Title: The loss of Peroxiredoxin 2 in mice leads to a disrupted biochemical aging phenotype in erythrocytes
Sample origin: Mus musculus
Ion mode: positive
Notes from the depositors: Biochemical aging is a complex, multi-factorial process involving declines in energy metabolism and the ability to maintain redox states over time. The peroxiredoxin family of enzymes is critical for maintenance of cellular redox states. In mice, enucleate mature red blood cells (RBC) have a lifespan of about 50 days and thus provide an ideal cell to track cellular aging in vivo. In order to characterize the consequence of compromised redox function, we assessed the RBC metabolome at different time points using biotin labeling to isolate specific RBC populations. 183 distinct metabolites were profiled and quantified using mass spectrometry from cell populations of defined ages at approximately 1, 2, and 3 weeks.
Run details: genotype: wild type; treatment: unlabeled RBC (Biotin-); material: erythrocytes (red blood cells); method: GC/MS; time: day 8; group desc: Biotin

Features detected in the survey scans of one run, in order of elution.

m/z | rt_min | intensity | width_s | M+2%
74.2 | 12.59 | 2.0e5 | 2 | -
106.1 | 12.59 | 1.5e5 | 1 | -
105.2 | 12.59 | 1.3e5 | 2 | -
148.1 | 12.59 | 1.2e5 | 3 | -
96.2 | 12.59 | 1.1e5 | 3 | -
78.0 | 12.59 | 1.0e5 | 1 | -
116.3 | 12.59 | 8.0e4 | 2 | -
135.0 | 12.59 | 7.5e4 | 1 | -
134.1 | 12.59 | 7.2e4 | 2 | -
282.1 | 12.59 | 6.9e4 | 6 | -
341.2 | 12.59 | 6.7e4 | 2 | -
121.2 | 12.59 | 6.6e4 | 2 | -
117.1 | 12.59 | 3.2e5 | 1 | -
80.0 | 12.59 | 2.7e5 | 2 | -
55.1 | 12.59 | 2.6e5 | 1 | -
67.1 | 12.59 | 2.2e5 | 1 | -
93.1 | 12.59 | 2.2e5 | 1 | -
91.1 | 12.59 | 2.0e5 | 1 | -
129.1 | 12.59 | 1.8e5 | 1 | -
133.1 | 12.59 | 1.7e5 | 2 | -
130.9 | 12.59 | 1.6e5 | 2 | -
81.1 | 12.59 | 1.4e5 | 1 | -
94.1 | 12.59 | 1.3e5 | 1 | -
145.2 | 12.59 | 1.1e5 | 2 | -
120.2 | 12.59 | 1.1e5 | 1 | -
119.0 | 12.59 | 1.0e5 | 2 | -
76.2 | 12.59 | 8.8e4 | 1 | -
120.9 | 12.59 | 8.7e4 | 1 | -
150.2 | 12.59 | 8.6e4 | 1 | -
68.0 | 12.59 | 8.4e4 | 2 | -
187.0 | 12.59 | 8.4e4 | 1 | -
107.1 | 12.59 | 8.4e4 | 2 | -
132.5 | 12.59 | 8.3e4 | 1 | -
92.1 | 12.59 | 7.9e4 | 1 | -
132.0 | 12.59 | 7.3e4 | 2 | -
77.1 | 12.60 | 1.5e5 | 2 | -
95.1 | 12.60 | 1.0e5 | 2 | -
53.2 | 12.60 | 6.2e4 | 1 | -
191.1 | 12.60 | 9.0e4 | 4 | -
193.1 | 12.61 | 6.4e4 | 4 | -
146.4 | 12.61 | 1.2e5 | 3 | -
285.2 | 12.61 | 9.1e4 | 2 | -
205.2 | 12.62 | 6.2e4 | 3 | -
258.2 | 12.62 | 3.1e5 | 1 | -
132.9 | 12.63 | 8.7e4 | 1 | -
71.3 | 12.64 | 7.2e4 | 4 | -
56.3 | 12.65 | 7.3e4 | 2 | -
57.2 | 12.65 | 6.7e4 | 2 | -
55.1 | 12.65 | 7.5e4 | 2 | -
146.7 | 12.66 | 1.9e5 | 2 | -
129.0 | 12.66 | 9.2e4 | 2 | -
131.2 | 12.66 | 6.6e4 | 2 | -
119.1 | 12.67 | 6.7e4 | 2 | -
341.1 | 12.68 | 8.7e4 | 1 | -
67.0 | 12.68 | 6.8e4 | 3 | -
221.1 | 12.68 | 7.5e4 | 1 | -
95.2 | 12.68 | 6.9e4 | 3 | -
282.3 | 12.69 | 6.2e4 | 2 | -
93.1 | 12.69 | 7.4e4 | 4 | -
206.3 | 12.70 | 1.3e5 | 2 | -
299.2 | 12.71 | 1.3e5 | 2 | -
315.3 | 12.71 | 8.0e4 | 2 | -
283.1 | 12.71 | 6.4e4 | 2 | -
318.3 | 12.71 | 7.2e4 | 2 | -
133.1 | 12.72 | 1.1e5 | 1 | -
76.2 | 12.72 | 8.2e4 | 2 | -
129.2 | 12.72 | 6.7e4 | 1 | -
209.1 | 12.73 | 1.1e5 | 3 | -
55.3 | 12.73 | 6.6e4 | 4 | -
282.2 | 12.73 | 7.3e4 | 2 | -
95.2 | 12.73 | 6.8e4 | 2 | -
96.8 | 12.74 | 6.2e4 | 1 | -
191.2 | 12.74 | 7.1e4 | 3 | -
149.2 | 12.74 | 6.5e4 | 3 | -
117.1 | 12.74 | 9.0e4 | 2 | -
93.0 | 12.76 | 8.5e4 | 3 | -
283.2 | 12.76 | 6.9e4 | 2 | -
193.1 | 12.77 | 7.3e4 | 3 | -
177.1 | 12.77 | 6.4e4 | 1 | -
146.3 | 12.77 | 6.3e4 | 2 | -
280.7 | 12.79 | 1.2e5 | 2 | -
75.5 | 12.80 | 1.3e5 | 2 | -
145.2 | 12.80 | 6.2e4 | 2 | -
117.1 | 12.81 | 6.2e4 | 2 | -
341.3 | 12.81 | 8.3e4 | 1 | -
147.9 | 12.82 | 9.5e4 | 3 | -
96.1 | 12.82 | 9.2e4 | 1 | -
191.2 | 12.82 | 8.9e4 | 2 | -
149.1 | 12.82 | 8.3e4 | 3 | -
133.1 | 12.82 | 1.0e5 | 3 | -
76.6 | 12.83 | 7.6e4 | 3 | -
146.3 | 12.84 | 9.8e4 | 2 | -
205.5 | 12.84 | 8.5e4 | 3 | -
203.9 | 12.84 | 7.0e4 | 2 | -
192.9 | 12.84 | 6.4e4 | 7 | -
282.1 | 12.85 | 8.2e4 | 1 | -
245.1 | 12.85 | 2.2e5 | 1 | 17
217.2 | 12.85 | 1.2e5 | 1 | -
72.3 | 12.86 | 1.0e5 | 3 | -
69.1 | 12.86 | 7.8e4 | 4 | -
